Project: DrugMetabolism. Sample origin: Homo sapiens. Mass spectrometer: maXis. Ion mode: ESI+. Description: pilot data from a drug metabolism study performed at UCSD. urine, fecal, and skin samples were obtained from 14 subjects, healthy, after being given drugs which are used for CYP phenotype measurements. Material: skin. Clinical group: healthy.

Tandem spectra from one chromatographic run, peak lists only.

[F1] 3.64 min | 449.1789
above 50% of base peak: m/z 149.0577,449.1771
10-50%: m/z 149.0201,447.2326
below 10%: m/z 89.0560,121.0247,125.0950,150.0201,150.0574,150.1091,193.0824,193.1217,229.0646,233.1131,237.0725,249.1481,308.1774,309.1674,333.0974,351.2073,389.1910,447.3118

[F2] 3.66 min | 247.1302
above 50% of base peak: m/z 247.1307
10-50%: m/z 184.0742
below 10%: m/z 81.0516,131.9760,173.0755,181.0995,187.0661,196.1025,199.0588,215.0877,217.0618,224.1036,228.1186,229.0947,231.1467

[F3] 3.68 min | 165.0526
above 50% of base peak: m/z 165.0513
10-50%: m/z 106.0334
below 10%: m/z 121.0236,125.9828

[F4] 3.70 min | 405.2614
above 50% of base peak: m/z 403.2487,405.2593
10-50%: m/z 177.0727,265.0660,286.2595,290.1613,316.1402,371.2632,385.2564
below 10%: m/z 125.0833,131.0833,163.0726,205.1097,207.1358,261.1077,273.0459,313.1215,345.2163,360.1500,361.1950,365.1333,376.1185

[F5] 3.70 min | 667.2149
above 50% of base peak: m/z 337.1078,353.0984,609.2499
10-50%: m/z 177.1187,184.0681,259.1621,305.1713,332.1479,351.1875,354.1104,369.1707,395.1208,475.2564,513.2380,549.2302,550.2448,587.2808,593.3353,631.5226,664.3289,665.3575,665.4292

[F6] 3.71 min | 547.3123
above 50% of base peak: m/z 227.1282,337.1068,545.3088,545.3473
10-50%: m/z 123.0393,173.1279,199.0999,213.1113,231.1234,233.0771,335.1861,338.1051,341.1941,359.2051,373.2322,387.1949,401.2087,415.2303,511.2813,529.3054,545.2241,545.2690

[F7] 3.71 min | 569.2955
above 50% of base peak: m/z 569.2926
10-50%: m/z 566.3746,567.3107,567.3591
below 10%: m/z 167.1057,211.0963,217.1550,251.1249,253.0830,261.1030,265.1426,289.1384,297.0990,329.1138,337.1059,361.1996,384.7325,415.2363,451.2239,509.3028,558.2343,567.2407

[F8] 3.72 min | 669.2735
above 50% of base peak: m/z 337.1052,353.1006,669.2711
10-50%: m/z 338.1101,609.2437
below 10%: m/z 169.0997,227.1421,228.1405,337.1953,339.1120,339.2154,354.1024,429.1921,489.2086,549.2282,550.2276,610.2641,665.3871,666.3389,666.3843,667.3237,667.3680

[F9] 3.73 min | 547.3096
above 50% of base peak: m/z 337.1001,338.1067,511.2921,545.3107,545.3463
10-50%: m/z 125.0644,171.1024,209.1607,233.0765,261.1142,267.1543,333.1680,335.1820,363.1688,369.2231,385.2055,489.2016,525.2589,530.3162,544.3362,544.8721,545.2480

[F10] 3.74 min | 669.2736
above 50% of base peak: m/z 337.1039,669.2736
10-50%: m/z 338.1066,353.1035,549.2325,609.2499,610.2560
below 10%: m/z 189.1171,227.1491,309.1428,335.2151,336.1947,336.2249,337.2004,351.2164,354.1064,355.1838,479.2402,489.2158,550.2341,666.3776,667.3255

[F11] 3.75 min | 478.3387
above 50% of base peak: m/z 478.3435
10-50%: m/z 83.0447,99.0386,123.0361,155.1030,279.2260,305.1595,316.2861,317.2907,319.1989,353.2073,365.1697,460.2831,475.2585,475.2975,476.2613,476.3058
below 10%: m/z 145.1017,310.6832,365.2313,423.3054,431.1689

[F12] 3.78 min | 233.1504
above 50% of base peak: m/z 233.1513
10-50%: m/z 209.0718
below 10%: m/z 83.0813,97.0196,105.0304,109.0958,131.0060,133.0977,137.1199,152.1139,155.0636,165.0868,175.1057,192.0208,193.0772,193.1278,197.0121,202.1114,213.1032,214.0426,214.0766,226.1200

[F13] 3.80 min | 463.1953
above 50% of base peak: m/z 463.1943
10-50%: m/z 461.2948
below 10%: m/z 185.1323,231.0615,251.1257,262.2560,269.1303,301.1161,321.1678,345.1660,347.1098,348.1245,349.1935,425.2981,427.1896,430.2076,444.1537,445.2921,460.3297,461.1593,461.2531,461.3379

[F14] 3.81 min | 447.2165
above 50% of base peak: m/z 429.2067
10-50%: m/z 107.0464,149.0532,237.0898,253.0840,254.0965,341.1389,430.2117,445.2106,445.2557,445.3195
below 10%: m/z 165.0732,190.0986,207.1355,211.1059,245.1356,249.0860,269.1262,327.2819,333.1704,347.1262,431.2149

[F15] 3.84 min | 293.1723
above 50% of base peak: m/z 293.1744
10-50%: m/z 121.0939,123.0406,149.1249,151.0977,235.1264,275.2027,276.1642,276.1922,277.2170
below 10%: m/z 113.0937,135.1203,151.0730,153.0546,177.1536,195.1007,201.1566,204.0880,236.0961,248.1002,265.7630,266.1323

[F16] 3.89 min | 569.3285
above 50% of base peak: m/z 569.3292
10-50%: m/z 133.0816,227.1695,333.1838,361.2091,371.2175,566.2761,566.2980,566.3445,567.2311,567.2743,567.3547
below 10%: m/z 125.1017,143.1046,161.0948,225.1467,227.1281,245.1588,389.6970,393.1799,553.3304,555.3245

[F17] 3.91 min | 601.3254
above 50% of base peak: m/z 598.3302
10-50%: m/z 175.1331,227.1272,365.1329,413.2211,583.3120,599.3329
below 10%: m/z 117.0845,143.1065,199.1490,230.1543,319.2259,335.1951,395.2006,397.2338,410.2347,414.2249,437.2131,565.3062,584.3157,597.3191,599.2730

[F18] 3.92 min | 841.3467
above 50% of base peak: m/z 841.3443
10-50%: m/z 781.3249
below 10%: m/z 221.1268,245.1370,262.1613,263.2219,279.1823,339.1972,401.2296,421.1766,527.3293,541.2360,595.3014,601.2609,661.2708,721.2943,722.3193,782.3278,783.3333,819.4705,838.4758,839.4456

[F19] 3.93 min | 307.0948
above 50% of base peak: m/z 307.0948
10-50%: m/z 245.0719
below 10%: m/z 107.0806,132.9529,153.0107,181.1034,189.1101,211.1420,221.1167,227.2030,231.1349,233.1539,237.0833,245.1371,263.0815,264.0838,274.1487,288.1431,289.1735,291.1912,291.2377,305.1526

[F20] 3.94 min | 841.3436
above 50% of base peak: m/z 841.3470
10-50%: m/z 781.3256
below 10%: m/z 193.0980,261.1447,279.1702,293.2144,339.1992,340.2010,385.2383,459.2504,523.2437,541.2226,543.3387,545.3422,661.2900,662.2794,721.3082,722.3036,728.9723,782.3264,783.3315,839.4791

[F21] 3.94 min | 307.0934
above 50% of base peak: m/z 307.0941
10-50%: m/z 97.0997,123.0768,208.1772,305.1638,305.2935
below 10%: m/z 83.0781,95.0450,95.0632,133.0995,151.1113,152.1129,177.1289,185.0469,220.1088,220.1348,256.1125,263.0809,271.1613,283.0422,305.0874,305.2386

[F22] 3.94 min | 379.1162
above 50% of base peak: m/z 379.1201
10-50%: m/z 377.2328
below 10%: m/z 87.0875,96.0500,123.0749,143.1105,150.1327,167.0826,189.9629,220.1005,225.1511,233.1225,237.1747,247.1280,251.0912,265.0049,284.1314,289.1660,292.1490,343.1096,347.2220,377.1980

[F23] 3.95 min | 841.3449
above 50% of base peak: m/z 841.3475
10-50%: m/z 781.3275,782.3249
below 10%: m/z 180.0998,182.1056,195.1687,197.1367,279.1797,304.2884,317.7022,387.2119,442.1838,531.2168,541.2453,661.2789,721.3075,722.3062,783.3335,837.5060,838.4073,838.4498,839.4356

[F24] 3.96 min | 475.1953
above 50% of base peak: m/z 149.0576,475.2012
10-50%: m/z 117.0926,123.0751,149.0225,150.0604,163.0702,167.0979,179.0596,193.0511,193.0832,265.1365,275.1259,277.2195,295.1282,394.1073,415.1825,455.3120,458.3543,472.2802,473.2231,473.2977

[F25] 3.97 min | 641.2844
above 50% of base peak: m/z 641.2803
10-50%: m/z 227.1254,453.1819,471.1948,639.3621
below 10%: m/z 129.0880,245.0724,259.1353,263.0775,330.2906,331.1869,337.1051,351.2183,416.1641,451.5228,453.1442,454.1830,523.3297,608.3026,638.3264,639.2690,639.4689

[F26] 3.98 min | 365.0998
above 50% of base peak: m/z 365.0992
below 10%: m/z 123.0384,141.0852,149.0954,153.0874,155.0692,174.1275,180.9866,193.0831,205.1645,211.0959,237.1012,237.1301,248.1396,290.1521,292.0504,325.1253,334.0227,345.2407,347.2240,355.1931,363.2224

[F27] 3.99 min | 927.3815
above 50% of base peak: m/z 927.3812
10-50%: m/z 867.3622
below 10%: m/z 193.0943,268.2612,316.2856,371.3348,437.1934,473.2117,474.2088,507.2317,567.2635,687.2966,689.3138,716.3400,768.9772,807.3527,868.3622,869.3491,887.4172,888.4148,905.4385,923.4971

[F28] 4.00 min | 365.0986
above 50% of base peak: m/z 180.9862,237.0511,311.1264,363.2122
10-50%: m/z 133.0815,139.0342,162.9772,167.1406,189.0094,198.9993,203.0640,221.1503,238.0584,243.0923,255.0625,304.1309,311.0753,315.1495,336.2565,343.0610,362.1602,363.1695

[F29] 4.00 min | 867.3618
above 50% of base peak: m/z 867.3616
10-50%: m/z 807.3304
below 10%: m/z 184.0707,241.1140,277.2182,351.1710,371.3316,437.1855,438.1991,453.1694,477.2762,525.3156,549.3055,557.2056,557.2792,559.2382,560.3211,621.7214,648.8226,808.3541,864.5057,864.5931

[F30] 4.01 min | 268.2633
above 50% of base peak: m/z 268.2629
below 10%: m/z 111.0734,115.0326,127.1426,133.0981,135.0779,137.0912,137.1325,138.0349,139.1019,141.0991,151.1442,153.0902,199.0936,218.1237,220.1201,237.1042,249.1391,249.1822,252.2059,258.0847,264.0696

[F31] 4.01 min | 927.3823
above 50% of base peak: m/z 927.3820
10-50%: m/z 867.3611
below 10%: m/z 268.2637,305.2017,365.1952,365.2190,366.1951,371.3247,415.2231,425.2325,437.1960,438.1968,507.2339,519.2979,627.2776,687.2961,687.3427,747.3293,807.3358,808.3323,868.3636,869.3685

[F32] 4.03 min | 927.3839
above 50% of base peak: m/z 927.3795
10-50%: m/z 867.3684
below 10%: m/z 192.0901,207.1167,247.1496,365.2125,371.3425,493.2939,507.2462,520.3292,567.2452,586.8409,627.2715,640.2957,687.3091,747.3239,748.3232,807.3297,808.3342,868.3732,869.3574,925.5604

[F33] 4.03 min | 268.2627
above 50% of base peak: m/z 268.2639
10-50%: m/z 145.0992,251.2033
below 10%: m/z 81.0604,85.0244,109.0988,121.0969,123.1089,148.1176,166.1107,171.1182,191.1744,193.0463,204.1177,211.1917,233.1822,241.2014,249.1057,249.1473,251.1595,253.1014,257.1027

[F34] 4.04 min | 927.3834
above 50% of base peak: m/z 927.3816
below 10%: m/z 261.1614,305.1969,307.1788,365.2085,472.1814,499.3068,539.2841,567.3030,599.7253,602.0899,687.3126,807.3325,808.3535,867.3543,868.3630,869.3613,902.0411,923.4319,923.5278,925.3732,925.4433

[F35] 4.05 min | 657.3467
above 50% of base peak: m/z 227.1240,415.2329,469.2428,639.3478
10-50%: m/z 171.0994,335.2188,345.1912,346.2387,356.1972,397.2194,417.2236,452.2344,455.2433,470.2479,471.2423,504.7480,621.3168,640.3304,641.3995,654.3684,655.3557,655.3984

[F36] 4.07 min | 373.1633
above 50% of base peak: m/z 268.2646,373.1627
10-50%: m/z 173.1156,179.0678,202.1031,217.1205,218.1231,269.2668,273.2400,277.2136,353.2257,371.2725
below 10%: m/z 101.0549,102.0538,188.0724,189.1040,252.0850,288.0829,295.2309,350.1654,355.0766,371.2037

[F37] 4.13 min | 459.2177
above 50% of base peak: m/z 427.1944,459.2146
10-50%: m/z 161.0578,248.0833,409.1813,428.1951,441.2055,441.3315,442.2082,457.2932,457.3344
below 10%: m/z 123.1129,133.0832,195.1370,235.0740,250.1605,277.0987,285.2372,349.2050,359.2321,381.1872,423.3080

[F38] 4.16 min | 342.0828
above 50% of base peak: m/z 105.0292,149.0574,283.0256
10-50%: m/z 238.9985,265.0141,284.0287,342.0820
below 10%: m/z 106.0325,150.0595,163.0733,182.9736,212.9824,220.9895,267.0183,281.0309,285.0259,340.1139

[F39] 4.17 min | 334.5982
above 50% of base peak: m/z 149.0576
10-50%: m/z 105.0287,150.0603
below 10%: m/z 151.0614,160.9882,178.9992,197.0103,215.0219,267.0515,273.0792,285.0644

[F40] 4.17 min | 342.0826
above 50% of base peak: m/z 105.0292,149.0571,283.0263
10-50%: m/z 150.0618,212.9832,239.0007,265.0155,285.0267,342.0811
below 10%: m/z 106.0323,163.0733,182.9744,220.9880,240.0019,257.0085,267.0172,281.0314,284.0269,340.1153

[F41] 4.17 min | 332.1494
above 50% of base peak: m/z 149.0570
10-50%: m/z 150.0609
below 10%: m/z 105.0288

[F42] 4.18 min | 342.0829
above 50% of base peak: m/z 105.0291,149.0560,283.0261
10-50%: m/z 238.9994,265.0181,340.1133,342.0867
below 10%: m/z 106.0331,150.0605,163.0727,182.9704,194.9752,200.9806,212.9851,220.9861,237.0042,267.0136,284.0274,285.0270,286.0259,340.1479,340.2547

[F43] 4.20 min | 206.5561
above 50% of base peak: m/z 105.0288
10-50%: m/z 106.0324,195.0501,197.0072,204.0547
below 10%: m/z 77.0206,104.9999,113.9626,125.9567,136.1100,145.1059,146.9713,160.9914,162.1019,171.1177,178.9920,182.9727,194.9673,198.0108

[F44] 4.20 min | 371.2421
above 50% of base peak: m/z 371.2433
10-50%: m/z 125.0930,127.1084,149.0565,171.1008,268.2576,369.3617
below 10%: m/z 135.0772,150.0598,161.0935,172.1159,179.1863,189.1110,228.1280,233.0382,288.1166,301.0927,319.1086,353.1068,360.0076,369.2547,369.2975

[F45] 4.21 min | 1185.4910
above 50% of base peak: m/z 1185.4890
below 10%: m/z 141.0863,365.1982,443.2555,503.2864,569.2348,582.1783,721.3602,814.4373,825.3690,841.4157,869.5397,885.3945,945.4044,1005.4332,1006.4244,1065.4247,1125.4528,1126.4672,1126.8376,1127.4832,1160.9901

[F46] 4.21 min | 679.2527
above 50% of base peak: m/z 337.1039,365.1364
10-50%: m/z 338.1123,366.1420
below 10%: m/z 143.1038,196.0749,363.1178,363.2455,365.2283,367.1565,367.2143,367.2505,429.2752,676.4443,677.3826,677.4458

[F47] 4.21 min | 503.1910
above 50% of base peak: m/z 149.0565
10-50%: m/z 150.0614,193.0832,337.1319
below 10%: m/z 105.0290,293.1029,338.1353,501.3119

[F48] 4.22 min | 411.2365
above 50% of base peak: m/z 411.2355
10-50%: m/z 89.0557,99.0395,106.0305,111.1113,119.0783,149.0565,184.2373,285.1037,349.2177,358.1698,371.0892,409.2458,409.2816
below 10%: m/z 156.0670,178.1079,183.1041,233.1611,315.2320,316.0533,363.2123,375.2521

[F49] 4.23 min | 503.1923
above 50% of base peak: m/z 149.0575
10-50%: m/z 150.0613,193.0846,337.1291
below 10%: m/z 99.0398,105.0253,293.1026,501.2729,501.3230

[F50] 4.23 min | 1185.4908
above 50% of base peak: m/z 1185.4911
below 10%: m/z 207.1226,217.0909,503.2922,544.2200,609.3271,867.3900,885.3732,889.4136,945.4028,946.4098,1005.3439,1005.4385,1007.4318,1065.4503,1066.3969,1066.4581,1125.4451,1126.4716,1128.4819,1182.4502,1182.6804

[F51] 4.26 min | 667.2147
above 50% of base peak: m/z 337.1056
10-50%: m/z 338.1100,353.1008,665.4410
below 10%: m/z 337.2361,339.2557

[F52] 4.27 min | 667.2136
above 50% of base peak: m/z 337.1059
10-50%: m/z 338.1107,353.1005,665.4403
below 10%: m/z 89.0544,146.0903,177.1107,233.0765,335.2176,337.2351,371.2181,663.3386,664.4528,665.3499

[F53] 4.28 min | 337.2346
above 50% of base peak: m/z 337.2357
10-50%: m/z 335.2229

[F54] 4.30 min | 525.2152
above 50% of base peak: m/z 525.2083
10-50%: m/z 305.0982
below 10%: m/z 127.1103,136.9385,153.0865,252.1258,306.1021,370.2042,385.2130,404.1843,409.1268,410.1247,446.1849,475.2310,489.3615,512.2988,521.9733,522.2211,523.1917,523.2385,523.2840,523.3371

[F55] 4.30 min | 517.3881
above 50% of base peak: m/z 517.3854
10-50%: m/z 515.2993,515.3629
below 10%: m/z 136.1172,163.0776,193.0821,249.1426,249.1784,301.1968,302.1751,309.2010,350.1730,359.2967,384.2219,391.1758,459.2287,496.2788,499.2971,501.3113,514.3705,515.2615,515.7719

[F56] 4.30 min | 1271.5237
above 50% of base peak: m/z 1271.5287
10-50%: m/z 1211.5045
below 10%: m/z 180.0850,409.2452,411.2577,599.4056,645.3014,795.4066,855.4005,912.3967,971.5404,1009.4791,1032.4155,1091.4747,1091.5137,1092.4700,1114.5238,1151.4789,1152.4885,1212.5148,1215.5271,1269.9341

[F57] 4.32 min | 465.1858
above 50% of base peak: m/z 465.1847
10-50%: m/z 93.0660,233.0745,249.2241,463.2485,463.3109
below 10%: m/z 133.0948,135.1070,201.0419,225.0111,235.1680,251.1219,291.1411,293.2161,329.1416,351.1223,355.2343,431.3003,435.2103,445.2968,447.3466,462.2847

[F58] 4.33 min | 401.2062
above 50% of base peak: m/z 401.2093
10-50%: m/z 399.2519
below 10%: m/z 109.0956,149.0618,163.0719,164.0778,167.0971,170.0695,171.1367,189.1144,192.0363,197.1231,255.1126,282.1661,282.2777,330.2081,345.1416,367.1317,378.1611,395.1089,399.2238,399.3087

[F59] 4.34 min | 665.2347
above 50% of base peak: m/z 337.1048,351.1200
10-50%: m/z 338.1080,352.1245
below 10%: m/z 335.1295,353.1283,357.1502,663.3884,663.4324

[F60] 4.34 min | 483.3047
above 50% of base peak: m/z 483.3055
10-50%: m/z 253.1416,480.2939
below 10%: m/z 89.0562,133.0822,139.1078,164.1038,177.1121,188.1005,195.1147,203.1469,244.1799,251.1298,280.2600,283.1709,368.2286,447.3152,465.3259,469.3333,480.8104,481.2741,481.3194

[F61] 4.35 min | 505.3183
above 50% of base peak: m/z 505.3168
10-50%: m/z 503.3359
below 10%: m/z 103.0683,133.0888,171.1118,177.1107,179.1020,201.1543,210.1129,231.1832,278.0852,305.1550,317.2063,348.1140,387.2678,396.2380,441.3630,447.2857,467.3040,485.3656,502.3068,503.2284

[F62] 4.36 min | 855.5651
above 50% of base peak: m/z 855.5632
below 10%: m/z 89.0496,131.0698,143.1061,144.0695,184.0773,213.1152,223.1444,284.1596,299.1642,369.2590,432.2597,458.3085,527.3367,539.2885,545.3515,561.2614,697.9500,799.5067,835.3914,853.4553,853.4875

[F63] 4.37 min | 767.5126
above 50% of base peak: m/z 767.5129
below 10%: m/z 207.1525,229.1237,309.2650,437.2608,453.2199,453.3175,455.1885,537.3177,608.3002,628.3504,629.3169,636.0145,642.3731,672.7692,685.9545,749.9188,763.4730,764.4548,764.6642,765.1194,765.4429
